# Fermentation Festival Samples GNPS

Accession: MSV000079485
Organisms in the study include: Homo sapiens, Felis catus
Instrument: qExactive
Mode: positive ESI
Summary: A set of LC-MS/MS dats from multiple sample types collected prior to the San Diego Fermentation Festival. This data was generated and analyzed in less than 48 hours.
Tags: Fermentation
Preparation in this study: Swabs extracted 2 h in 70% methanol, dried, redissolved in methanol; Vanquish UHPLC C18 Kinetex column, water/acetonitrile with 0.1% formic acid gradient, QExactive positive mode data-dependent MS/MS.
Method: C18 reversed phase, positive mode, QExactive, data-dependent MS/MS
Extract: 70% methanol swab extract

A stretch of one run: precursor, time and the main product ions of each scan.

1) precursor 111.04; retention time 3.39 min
mz,intensity
111.044,47
111.081,100

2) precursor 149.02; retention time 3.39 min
mz,intensity
105.034,77
121.029,17
121.101,3
131.049,7
149.023,100

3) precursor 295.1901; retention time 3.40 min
mz,intensity
107.086,7
119.086,4
121.065,5
121.101,13
123.081,7
125.060,23
127.112,23
133.101,4
135.117,7
147.116,4
149.096,4
149.132,5
155.106,10
163.112,16
173.096,4
179.106,4
181.122,16
191.106,23
209.117,100
277.180,5
295.189,6

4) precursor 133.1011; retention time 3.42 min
mz,intensity
105.070,100
131.085,6
133.101,96

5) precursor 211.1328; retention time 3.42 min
mz,intensity
105.034,62
105.070,25
107.086,24
109.065,14
109.101,14
113.060,14
119.086,43
121.101,19
123.080,11
123.117,27
125.096,37
131.085,9
133.101,60
135.117,91
141.091,19
147.117,64
149.060,100
151.112,11
153.091,12
153.127,10
157.101,22
165.127,23
175.111,26
175.148,62
193.122,28
193.159,15
200.919,13
211.132,12

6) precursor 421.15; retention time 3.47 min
mz,intensity
107.085,1
109.064,1
133.101,1
229.069,1
305.099,1
305.135,1
403.205,1
403.251,1
421.145,100

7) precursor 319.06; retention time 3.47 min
mz,intensity
105.034,13
220.992,20
243.013,17
261.023,100
275.040,4
301.054,5

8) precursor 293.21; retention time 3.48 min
mz,intensity
105.070,49
107.086,63
109.065,31
109.101,57
119.085,55
121.101,45
123.081,54
125.060,67
125.096,31
127.112,42
131.086,39
133.101,59
135.080,45
135.117,35
137.096,41
145.101,49
147.117,50
149.096,74
151.112,54
153.091,35
163.112,46
171.116,33
183.101,30
189.128,19
257.189,29
275.163,33
275.200,100
293.210,54

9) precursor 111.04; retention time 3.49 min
mz,intensity
105.706,100

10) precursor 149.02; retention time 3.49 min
mz,intensity
105.034,87
107.086,4
121.029,16
121.101,5
131.049,8
149.023,100

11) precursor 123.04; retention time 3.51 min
mz,intensity
100.025,6
105.034,100
117.966,8

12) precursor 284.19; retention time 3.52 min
mz,intensity
105.034,28
106.037,10
163.075,100
192.964,4
197.012,18
244.064,11
261.022,4

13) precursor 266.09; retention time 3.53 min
mz,intensity
105.034,100
130.979,17
148.989,4
150.984,20
163.075,30
182.974,17
194.974,5
207.029,4
209.026,9
212.984,20
224.164,5
235.005,39
253.016,78

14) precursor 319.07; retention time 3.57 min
mz,intensity
105.034,13
220.992,21
243.013,16
261.023,100
275.039,13
301.055,8

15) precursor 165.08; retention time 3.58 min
mz,intensity
105.034,78
106.037,85
107.040,99
116.966,9
118.963,13
139.982,5
141.978,88
165.081,100

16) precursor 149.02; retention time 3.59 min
mz,intensity
105.034,88
107.086,5
121.029,16
121.102,4
131.049,4
149.023,100

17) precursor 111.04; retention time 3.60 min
mz,intensity
111.044,45
111.081,100

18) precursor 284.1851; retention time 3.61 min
mz,intensity
105.034,46
106.037,17
117.091,4
163.075,100
197.011,25
215.021,12
244.064,16

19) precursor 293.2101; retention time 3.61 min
mz,intensity
105.070,29
107.086,51
109.065,18
109.101,22
119.086,34
121.101,24
123.081,23
125.096,18
131.086,18
133.101,36
135.117,14
137.096,15
145.101,22
147.116,31
149.096,27
151.112,22
153.091,12
159.116,21
163.111,25
165.091,14
171.117,10
173.132,14
177.127,18
229.194,11
239.179,15
257.189,20
275.200,100
293.210,27

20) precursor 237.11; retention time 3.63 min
mz,intensity
105.034,100
115.076,33
163.075,56

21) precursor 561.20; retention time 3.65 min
mz,intensity
179.001,5
197.012,28
215.023,14
237.043,5
277.074,6
295.085,75
313.095,22
323.080,100
341.090,16
399.110,5

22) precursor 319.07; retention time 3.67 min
mz,intensity
105.034,18
202.982,4
220.992,27
243.012,15
261.023,100
275.039,53
301.055,25
319.065,24

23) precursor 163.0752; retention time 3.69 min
mz,intensity
105.034,100
139.982,34
163.075,39

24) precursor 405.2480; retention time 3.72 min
mz,intensity
107.086,20
125.096,100
135.080,7
143.107,15
153.091,14
171.101,22
189.112,94
199.133,6
217.143,48
227.127,47
245.138,46
369.228,15
387.238,27

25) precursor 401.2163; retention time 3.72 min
mz,intensity
107.086,15
111.081,53
125.096,100
129.091,11
135.081,8
139.075,12
143.106,5
153.091,7
157.086,37
171.101,13
175.096,57
189.112,53
213.112,26
227.128,31
401.216,50

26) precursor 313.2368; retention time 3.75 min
mz,intensity
105.070,23
107.086,69
109.101,83
111.081,32
119.086,36
121.101,56
123.080,32
123.117,27
125.096,63
131.086,19
133.101,51
135.117,49
137.096,30
139.112,48
147.117,40
149.133,52
151.112,36
155.106,24
161.132,28
165.127,28
173.117,28
173.132,15
179.143,21
241.196,14
249.220,19
259.205,28
277.216,100
295.225,23

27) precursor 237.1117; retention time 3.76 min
mz,intensity
105.034,68
115.076,100
163.075,37

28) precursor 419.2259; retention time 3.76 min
mz,intensity
107.086,9
111.081,29
125.096,56
129.091,6
135.080,5
139.075,8
153.091,6
157.086,35
171.101,16
175.096,52
189.112,63
213.112,92
227.127,100
231.122,35
245.138,37
383.206,18
401.217,27

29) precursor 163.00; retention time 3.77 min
mz,intensity
105.034,81
116.966,20
139.982,100

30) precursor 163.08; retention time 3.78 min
mz,intensity
105.034,67
116.966,22
139.982,100

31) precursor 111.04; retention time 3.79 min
mz,intensity
100.430,100

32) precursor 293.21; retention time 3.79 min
mz,intensity
105.070,25
107.086,46
109.101,25
119.086,30
121.102,29
123.081,30
125.060,17
125.096,33
127.112,18
131.085,26
133.101,34
135.080,29
135.117,25
137.096,26
145.101,30
147.117,41
149.096,55
151.112,55
153.091,19
159.117,26
161.096,16
163.112,34
165.091,20
177.127,25
229.074,25
257.189,21
275.200,100
293.211,81

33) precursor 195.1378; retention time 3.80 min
mz,intensity
105.034,5
105.070,15
107.086,56
109.065,6
109.101,7
111.081,12
117.070,38
119.086,7
121.065,15
121.101,27
123.117,6
131.086,30
133.101,94
135.080,11
135.117,100
149.096,5
149.132,82
151.112,17
159.117,60
177.127,47
195.138,95

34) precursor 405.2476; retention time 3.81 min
mz,intensity
107.086,20
125.096,100
135.080,8
143.107,17
153.091,11
171.101,27
189.112,95
199.133,6
217.143,37
227.127,42
245.138,41
369.227,19
387.237,35

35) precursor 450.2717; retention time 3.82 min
mz,intensity
107.086,5
125.096,41
135.080,4
153.091,6
171.101,23
189.112,80
227.127,99
245.138,100
397.221,22
415.232,27

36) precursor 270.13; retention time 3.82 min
mz,intensity
176.143,42
184.052,10
194.073,5
212.083,54
252.115,100

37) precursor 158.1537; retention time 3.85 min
mz,intensity
102.092,26
106.992,16
125.003,20
158.154,100

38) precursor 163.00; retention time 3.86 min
mz,intensity
105.034,25
116.966,26
139.982,100

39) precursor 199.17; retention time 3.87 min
mz,intensity
100.076,21
106.992,9
107.086,62
109.101,14
111.081,23
111.117,41
115.076,5
121.101,50
123.117,5
125.003,4
125.096,25
135.116,22
139.112,12
140.047,5
158.003,4
158.153,9
163.148,100
181.159,38
193.947,4

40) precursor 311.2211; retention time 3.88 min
mz,intensity
105.070,28
107.086,52
109.065,24
109.101,59
111.081,29
119.086,26
121.101,42
123.081,100
125.096,76
131.086,29
133.101,40
135.117,26
137.096,32
139.112,33
141.091,27
147.117,28
149.096,42
151.112,34
153.091,26
159.117,26
163.112,47
165.127,33
177.127,32
195.138,24
257.190,25
275.200,97
293.210,97
311.219,25

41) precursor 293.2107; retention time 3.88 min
mz,intensity
105.070,23
107.086,42
109.065,17
109.102,24
119.086,32
121.065,19
121.101,26
123.080,41
125.096,31
127.112,23
131.085,15
133.101,36
135.080,20
135.117,17
137.096,27
145.101,22
147.116,32
149.096,40
151.112,40
159.116,26
163.112,39
165.127,17
177.127,25
223.132,17
247.204,14
257.189,24
275.200,77
293.210,100

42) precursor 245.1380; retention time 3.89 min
mz,intensity
107.086,18
125.096,100
135.081,7
153.091,7
171.102,19
189.112,66
227.128,10
245.137,49

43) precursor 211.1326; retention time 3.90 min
mz,intensity
105.034,49
105.070,33
107.086,17
109.065,14
109.102,13
111.044,51
111.081,21
113.060,15
119.086,38
121.102,19
125.096,12
129.070,22
131.086,28
133.101,44
135.117,16
137.096,11
147.081,13
147.117,41
149.060,94
149.096,21
153.091,17
157.101,43
165.127,12
175.112,50
175.148,34
193.122,100
193.159,14
211.133,79

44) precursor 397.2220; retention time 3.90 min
mz,intensity
107.086,22
109.102,14
111.081,4
123.081,5
125.096,92
127.112,15
135.080,20
143.107,10
147.117,8
153.091,20
155.106,13
171.102,37
189.112,100
209.117,18
227.127,83
245.137,24
379.209,5
397.218,52

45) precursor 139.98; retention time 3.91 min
mz,intensity
116.966,100
139.982,65

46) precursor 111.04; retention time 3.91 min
mz,intensity
111.045,42
111.081,100
111.092,18

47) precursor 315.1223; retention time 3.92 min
mz,intensity
105.034,4
149.060,16
209.059,100
253.086,80

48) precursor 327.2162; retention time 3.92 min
mz,intensity
107.086,65
109.101,30
111.081,23
119.085,19
121.101,37
123.080,47
125.096,73
133.101,21
135.080,29
135.117,22
137.059,23
137.096,28
139.076,17
139.112,27
149.096,31
151.112,27
153.091,24
155.107,29
163.111,20
165.091,24
167.106,25
189.111,18
193.122,24
245.189,21
263.200,23
273.185,37
291.195,100
309.206,18

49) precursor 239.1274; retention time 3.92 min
mz,intensity
105.034,100
109.102,8
119.086,7
149.060,7
163.075,75
177.127,4
221.153,7
239.127,4

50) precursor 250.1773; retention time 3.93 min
mz,intensity
122.104,5
162.100,12
178.059,3
180.028,3
203.939,4
204.139,4
226.954,3
245.071,3
250.177,100

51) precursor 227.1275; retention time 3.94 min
mz,intensity
107.086,13
109.101,11
111.080,3
119.086,2
121.101,3
123.081,4
125.096,50
133.101,3
135.080,8
151.112,49
153.091,6
171.102,10
189.112,35
209.117,4
209.153,11
227.127,100
